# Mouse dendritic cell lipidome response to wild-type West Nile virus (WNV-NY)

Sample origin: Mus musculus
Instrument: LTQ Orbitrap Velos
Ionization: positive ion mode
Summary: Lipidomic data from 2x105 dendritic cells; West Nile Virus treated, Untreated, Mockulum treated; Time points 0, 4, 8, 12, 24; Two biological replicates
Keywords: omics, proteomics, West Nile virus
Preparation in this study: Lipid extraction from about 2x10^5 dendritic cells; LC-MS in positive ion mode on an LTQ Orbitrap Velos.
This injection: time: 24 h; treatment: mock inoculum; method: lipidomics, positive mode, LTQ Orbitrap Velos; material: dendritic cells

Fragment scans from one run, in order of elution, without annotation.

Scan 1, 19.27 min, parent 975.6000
263.0432 6
319.1172 11
320.2050 6
375.1702 51
376.1699 60
377.2464 19
431.2720 29
432.2237 44
433.2309 26
487.3053 56
488.3144 100
489.3659 51

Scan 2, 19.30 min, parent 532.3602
375.1761 75
376.1788 84
431.2383 63
432.2420 100
487.3017 17
488.3053 53
532.3567 3

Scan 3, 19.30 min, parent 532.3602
431.2579 26
432.2772 20
486.7185 6
487.3706 100
488.3120 87
488.9297 5

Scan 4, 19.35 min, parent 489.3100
242.0595 3
258.1417 3
320.1164 13
321.1180 10
375.1691 13
376.1782 63
377.1813 100
432.2388 4
433.2450 22
489.3110 3

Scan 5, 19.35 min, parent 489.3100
376.1487 7
377.1433 12
431.2779 3
432.2966 33
433.2074 100
433.8336 4

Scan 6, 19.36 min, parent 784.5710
245.2637 4
263.1879 5
280.2353 12
298.2131 100
487.2533 28
728.5796 11
765.5787 11
766.5548 91
767.4762 4

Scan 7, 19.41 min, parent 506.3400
96.9888 4
101.9640 3
154.1985 4
163.1271 3
172.1057 5
197.7809 3
274.1433 4
296.3347 4
375.1486 7
376.1807 31
377.1809 51
431.2323 4
432.2421 26
433.2450 100
439.2476 4
472.2713 4
489.3082 82

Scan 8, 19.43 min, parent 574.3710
101.9982 3
163.8357 3
212.0758 3
227.8276 3
238.7456 4
319.8690 3
375.1755 100
386.4505 3
426.8968 4
431.2382 76
438.0261 3
487.3021 28
555.5782 3
557.4063 4
564.1923 3
565.6683 3

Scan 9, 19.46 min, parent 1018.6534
531.2944 65
532.3528 100
669.4766 3
962.6566 7
1001.4491 4
1009.4694 5

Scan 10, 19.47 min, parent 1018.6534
531.3459 100
532.3473 95
738.2916 3
824.5533 8
899.4325 7
973.6947 4
1001.3131 28

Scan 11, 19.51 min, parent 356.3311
113.1140 6
128.1168 6
285.0135 14
286.0124 37
320.2586 100

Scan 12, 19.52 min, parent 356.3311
267.0917 7
268.1342 12
269.0402 10
282.2314 11
300.3100 3
311.3214 6
314.3599 4
320.2585 100
324.2788 4
326.1675 6
338.3410 14
339.2890 15
340.1703 3
341.0772 3

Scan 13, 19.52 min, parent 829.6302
103.8967 5
112.0641 5
146.1608 5
186.1675 5
226.1105 6
334.8961 5
335.6739 6
375.1626 15
376.9742 6
403.6805 5
450.9131 5
489.6537 5
531.2661 69
532.2684 100
552.7013 5
578.9055 6
605.5548 6

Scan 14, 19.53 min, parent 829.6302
219.1963 5
344.1680 4
531.3802 82
532.3552 100
551.2761 4
610.6282 3
725.7018 4
779.3007 3
785.0902 4
793.7151 3
798.4784 6
811.7438 7
812.5748 5

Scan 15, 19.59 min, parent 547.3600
432.3518 6
459.3928 4
484.4879 9
487.3226 72
488.3039 38
529.5076 21
530.5217 100

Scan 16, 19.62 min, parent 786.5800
280.2517 5
281.2753 9
282.2236 7
298.3235 30
299.3057 40
300.2820 20
487.4250 7
488.4574 13
489.3165 16
730.4824 8
766.8400 7
768.4426 100
769.3125 8

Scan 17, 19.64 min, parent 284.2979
96.1346 6
130.0951 7
142.1427 7
158.1572 100
159.0044 6
164.1432 8
172.1878 8
175.2169 10
182.2151 7
186.8681 11
194.2465 35
212.2475 15
223.0496 9
228.1840 8
230.2522 6
238.2601 5
239.2329 13
248.3145 14
249.2404 33
256.1603 79
266.2823 78
267.2342 43

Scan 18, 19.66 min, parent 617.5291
130.1120 3
317.2090 3
320.2365 100
467.3260 3
487.4125 6
491.3162 4
532.3107 7
545.3298 5
557.3660 11
559.2960 19
561.1279 6
573.4114 5
575.2651 4
581.7041 6
585.2184 5
589.3257 6
599.3312 18
600.5121 24
601.3977 3
606.1306 7
607.8027 5
609.7577 5

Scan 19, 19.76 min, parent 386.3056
201.2126 14
229.2116 22
230.2246 29
274.1979 7
277.1285 7
281.2589 21
286.3044 12
298.2346 17
299.3552 77
301.3660 8
302.9193 5
309.2258 27
320.2357 6
331.0392 100
340.4049 6
341.3226 32
350.2301 7
351.2964 13
354.3453 6
356.1622 5
368.3215 56
369.3088 84

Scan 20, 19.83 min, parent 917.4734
249.0989 10
352.0726 7
353.2298 7
431.1840 53
431.9126 25
487.5281 17
549.1149 16
630.2885 9
674.9360 20
682.6927 5
705.4556 6
726.3719 14
797.2118 8
815.7141 20
832.6367 13
834.7673 9
859.9686 7
863.8839 13
881.3361 12
882.1428 11
899.4044 100
900.1288 8

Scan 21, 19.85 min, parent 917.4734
236.0742 13
431.2122 100
531.3281 10
607.2678 16
631.5154 18
641.4453 25
643.5455 23
644.5155 9
655.4177 11
696.4624 18
711.4452 13
748.7240 18
783.9427 12
816.6555 15
844.4397 10
861.4131 37
885.6226 12
893.2113 31
896.0315 36
897.5336 23
899.3713 28
900.6958 55

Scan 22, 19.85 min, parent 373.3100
176.1680 23
187.0981 66
196.0405 33
197.0428 32
202.7911 24
287.0088 60
295.9114 22
317.0905 45
322.8756 34
357.0692 100
370.0157 26

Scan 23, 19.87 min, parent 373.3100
172.1352 24
188.1511 18
202.1709 4
216.1979 9
217.1559 21
243.7689 4
245.0924 3
261.2452 3
263.1241 3
269.1441 4
285.2818 3
299.3195 5
314.1613 7
317.2164 12
327.3842 13
355.2827 38
356.9600 100
358.0451 5

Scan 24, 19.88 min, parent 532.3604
319.1121 4
375.1751 95
431.2383 100
487.3010 46
532.3599 8

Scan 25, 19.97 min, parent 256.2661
71.9922 8
116.1167 10
124.1203 13
142.0644 14
144.1484 8
154.1070 8
163.2051 10
172.1414 7
180.0733 9
182.1094 9
183.1061 7
196.2279 14
206.2094 18
207.1089 11
210.2493 13
213.1221 8
214.1535 8
220.2398 23
224.2240 64
228.1968 9
238.2823 100
239.2953 27

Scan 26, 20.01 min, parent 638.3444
337.0242 3
393.0883 8
394.0909 8
525.1860 9
526.1879 22
581.2476 13
582.2509 100

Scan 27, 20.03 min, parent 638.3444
526.3071 4
581.2980 16
582.2669 100
583.2608 6
621.1612 25
638.3359 4

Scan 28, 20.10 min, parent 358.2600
116.0539 100
135.0823 4
191.1078 9
229.9747 33
239.9712 6
320.2592 3
341.2732 4
358.2596 12

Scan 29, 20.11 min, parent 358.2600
113.0664 7
135.1158 8
161.1393 14
170.9568 9
191.0694 79
244.1405 11
245.2760 12
264.2523 9
266.2801 24
269.0215 12
269.9727 8
280.1400 7
281.3420 9
283.1003 12
309.2477 37
313.0846 100
316.2555 7
320.2774 26
323.0571 13
340.2833 88
341.2418 74
342.1112 10

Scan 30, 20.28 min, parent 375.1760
263.0493 42
319.1122 100
375.1753 67

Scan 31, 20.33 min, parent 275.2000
107.1045 25
109.1460 4
121.0908 4
123.1104 7
133.1132 8
141.1161 4
151.1268 6
159.1236 6
163.0532 12
165.1953 24
167.0570 5
169.1069 7
191.1265 24
205.1820 6
215.2255 4
217.0596 4
219.1964 14
229.1612 15
239.1824 5
247.2286 47
257.1978 100
258.2375 8

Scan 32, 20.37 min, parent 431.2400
98.9851 10
208.9547 4
257.0595 3
319.1119 30
375.1219 3
375.1752 100

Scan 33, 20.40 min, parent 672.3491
309.3549 15
339.7365 21
474.2330 22
540.1148 15
547.1874 34
555.5864 24
577.2000 44
595.6211 14
599.7467 13
605.9595 27
607.0726 22
609.4403 20
614.3848 44
619.1133 18
627.3823 29
628.3596 19
637.2253 100
640.5158 20
641.6061 16
650.1730 17
654.3456 93
655.2766 89

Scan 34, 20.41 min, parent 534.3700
92.9372 7
93.0653 6
122.1031 7
134.1715 7
138.0526 7
138.8758 6
170.0406 6
184.9894 5
187.8256 8
188.1042 6
357.8264 7
375.1756 14
376.1781 72
377.1801 100
432.2399 40
433.2446 88
467.9181 8
487.3566 8
489.3068 30
521.0403 7
521.7621 7

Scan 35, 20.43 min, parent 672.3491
186.1074 8
235.0935 7
500.3640 14
527.0853 7
530.3369 9
532.3423 9
577.1046 33
599.2623 7
609.3364 44
612.3591 9
613.4894 30
614.3147 42
616.2249 7
627.3751 21
628.3452 11
637.2519 64
644.3273 9
654.4357 68
655.5098 100
656.7655 8
660.5548 10
663.8391 12

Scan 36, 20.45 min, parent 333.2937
135.1020 12
163.1966 11
175.2254 9
183.2287 10
191.0608 10
193.0507 20
203.1239 13
221.1596 10
249.2043 10
255.1169 28
265.1708 9
270.2889 9
273.0367 11
277.2467 26
287.2540 22
289.3445 10
297.2273 21
305.3018 16
315.2281 100
316.3549 61
317.3008 22
325.0890 10

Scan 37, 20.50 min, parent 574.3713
291.2353 4
292.3334 4
312.3413 3
336.3967 3
403.2856 11
411.3361 3
431.3067 4
447.2091 4
476.4498 5
487.3356 49
493.2967 4
511.4803 4
516.4870 5
529.3280 100
531.2435 4
539.2130 4
543.4019 3
556.6084 11
557.4318 7
565.6472 23

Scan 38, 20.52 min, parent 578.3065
308.7054 13
360.3060 9
429.2244 10
435.2176 9
450.8763 7
455.4441 8
468.2672 12
470.0731 8
477.3924 9
492.9625 9
500.4336 9
522.1471 28
533.3912 13
539.2405 7
543.1619 9
546.3549 29
547.8990 23
550.1819 8
560.2645 100
561.3079 81
567.1459 13
569.9044 45

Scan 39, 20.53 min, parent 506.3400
93.0814 4
100.8813 5
108.0451 7
123.0251 6
160.1747 4
246.1004 4
270.7650 5
280.9277 4
349.9019 4
375.1639 9
376.1794 39
377.1807 57
385.1381 5
412.9702 5
431.3120 5
432.2425 23
433.2441 100
489.3080 75

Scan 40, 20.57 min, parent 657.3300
313.1224 6
314.1255 5
369.1857 13
370.1890 15
371.1915 10
543.1951 7
544.1985 31
545.2007 40
599.2604 5
600.2615 56
601.2640 100
657.3273 86

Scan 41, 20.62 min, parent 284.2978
126.0404 8
127.0228 7
142.1543 7
149.1869 7
158.1283 100
163.0997 6
172.2091 9
187.0915 8
196.2060 6
200.1531 9
213.0683 5
223.0210 17
226.2690 5
227.1229 5
228.1309 9
239.1357 24
242.2682 12
248.2686 10
252.2482 12
256.2800 58
266.1756 80
267.2744 80

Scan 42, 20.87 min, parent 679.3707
196.1363 9
311.2499 12
336.2643 7
478.5103 7
482.5757 7
532.6240 12
565.6868 15
568.4794 11
579.3162 9
583.0247 9
595.2927 9
604.3651 10
617.6132 8
621.4697 44
624.0792 16
643.4511 10
644.4528 11
648.6101 14
650.6050 10
651.7001 8
662.6155 60
663.5354 100

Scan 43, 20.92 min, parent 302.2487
123.1634 4
149.0784 4
176.9567 4
206.2577 5
217.2701 11
219.2335 7
220.1740 7
227.1442 9
228.1674 43
230.2733 33
240.2812 25
241.2691 12
246.1946 19
255.1533 7
256.2878 20
258.3114 4
265.2042 4
266.3026 6
270.2628 21
283.2646 25
284.2234 76
285.2492 100

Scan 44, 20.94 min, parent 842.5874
311.2632 19
355.3479 53
356.2699 53
517.5328 77
559.5496 18
571.4515 17
585.5764 23
592.4535 38
613.7454 19
614.4534 35
653.5500 18
757.1940 38
768.1818 26
782.4983 26
785.0082 46
786.1758 45
807.6707 18
809.3259 28
810.6818 18
824.5981 100
825.4775 43
834.5233 19

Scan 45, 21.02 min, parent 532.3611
319.1121 3
375.1757 97
431.2387 100
487.3017 46
532.3597 9

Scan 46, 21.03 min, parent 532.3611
431.2204 25
487.2974 100

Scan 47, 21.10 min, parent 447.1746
159.0477 3
177.0187 6
215.1251 11
223.0352 14
241.0838 7
259.0122 20
271.2133 13
279.1050 23
335.1368 82
391.1406 100
429.2142 6

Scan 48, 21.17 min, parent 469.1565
213.0771 8
217.1362 7
241.0424 13
329.1582 6
357.1104 6
375.2021 53
381.3714 8
397.3206 10
409.3130 16
411.2938 17
413.1551 47
423.4007 14
425.4025 9
427.1129 16
433.4388 14
437.3116 9
440.3850 7
441.4777 11
450.4964 24
451.2880 100
452.2372 14
460.2617 16

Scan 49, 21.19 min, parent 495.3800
267.1658 45
285.1763 100
303.1872 16

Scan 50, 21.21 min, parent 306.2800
95.0238 5
108.9491 15
133.1421 8
137.1521 7
150.9964 26
152.1045 9
181.2213 6
194.2057 6
206.0889 12
210.2605 8
234.2652 11
242.1786 5
246.2485 6
259.2572 12
260.1803 14
261.2253 10
262.2109 5
270.2831 5
271.3326 14
278.3239 6
288.1088 64
289.1230 100

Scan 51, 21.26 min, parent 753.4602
525.3046 100
526.2369 4
543.2166 4
697.4691 14

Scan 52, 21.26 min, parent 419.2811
419.0595 1
419.0857 1
419.1111 1
419.1374 1
419.1630 1
419.1890 1
419.2808 100
419.3967 11
419.4743 1

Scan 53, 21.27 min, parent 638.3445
337.0274 4
381.1534 3
392.2859 3
393.0897 9
394.0926 8
410.2973 6
428.3096 3
463.3093 4
491.3380 5
492.3425 3
525.1816 7
526.1878 31
581.2465 13
582.2510 100

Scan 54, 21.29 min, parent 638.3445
410.3419 4
491.4296 3
526.2543 4
581.2247 16
582.2548 100
583.2014 5
620.4883 5
621.3423 24

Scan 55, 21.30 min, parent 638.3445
410.3942 5
491.4089 4
581.4213 15
582.3192 100
583.3819 5
620.3636 5
621.3542 30

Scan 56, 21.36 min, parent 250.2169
100.0853 7
109.1212 7
125.0716 10
130.0967 6
133.0854 7
134.0501 10
138.0067 20
151.1103 13
164.1319 8
190.2002 18
191.1059 23
204.1255 72
206.1087 4
221.1690 6
231.2706 20
232.0738 100
233.0975 54

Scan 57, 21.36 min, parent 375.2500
263.0494 9
319.1124 38
375.2542 100

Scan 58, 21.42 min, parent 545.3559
221.1480 14
311.1461 12
316.2556 30
317.1810 38
318.3208 50
320.3954 13
415.2198 25
425.4078 10
461.2752 10
471.3888 21
472.2979 13
481.3500 16
485.2938 21
486.9581 16
488.2926 44
489.2678 100
496.3001 11
509.4508 14
513.3790 15
527.5255 25
528.3493 24
529.1747 14

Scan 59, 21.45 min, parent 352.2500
165.1133 6
192.1234 14
193.1086 66
194.1472 24
210.1320 9
220.1910 4
221.1392 27
222.1246 93
223.1532 7
238.1153 54
266.3009 4
278.3201 4
292.2391 8
293.1725 10
296.2151 6
306.2571 52
307.1757 5
311.2558 9
317.3785 10
334.2674 33
335.2980 100
350.2697 19

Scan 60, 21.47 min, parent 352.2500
165.1516 7
192.1373 11
193.1594 77
194.1779 37
220.2264 8
221.2157 18
222.1288 82
222.8319 5
238.1510 60
266.3352 6
278.2342 5
292.1586 10
293.1964 8
306.2484 55
308.3182 5
311.2526 6
316.3445 7
317.2988 6
324.2303 4
334.3249 45
335.2988 100
350.3390 12

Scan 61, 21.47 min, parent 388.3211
103.8615 6
109.1325 6
119.0851 6
177.1136 7
259.1349 22
269.2504 19
288.0719 6
292.1108 6
315.1990 20
332.1343 16
334.9215 7
388.3192 100

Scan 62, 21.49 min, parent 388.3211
170.0877 4
259.1060 5
270.2652 13
277.1459 6
278.2489 4
315.2534 12
317.2423 3
325.3618 10
328.3047 14
332.1522 12
333.1794 6
342.4031 4
343.3609 21
344.2947 4
346.2686 5
347.3007 7
357.3194 7
358.3680 5
370.2779 38
371.3001 100
372.3193 7
378.9922 6

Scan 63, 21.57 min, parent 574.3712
315.3474 8
346.2010 37
347.2292 23
380.2347 8
411.3173 16
427.3188 9
433.0804 34
449.4603 12
487.3242 100
511.4464 77
514.4761 34
515.4058 17
516.4502 10
529.4552 50
530.3201 9
539.4803 31
540.4230 8
542.5343 9
555.7057 9
556.6125 38
557.3760 53
565.7677 14
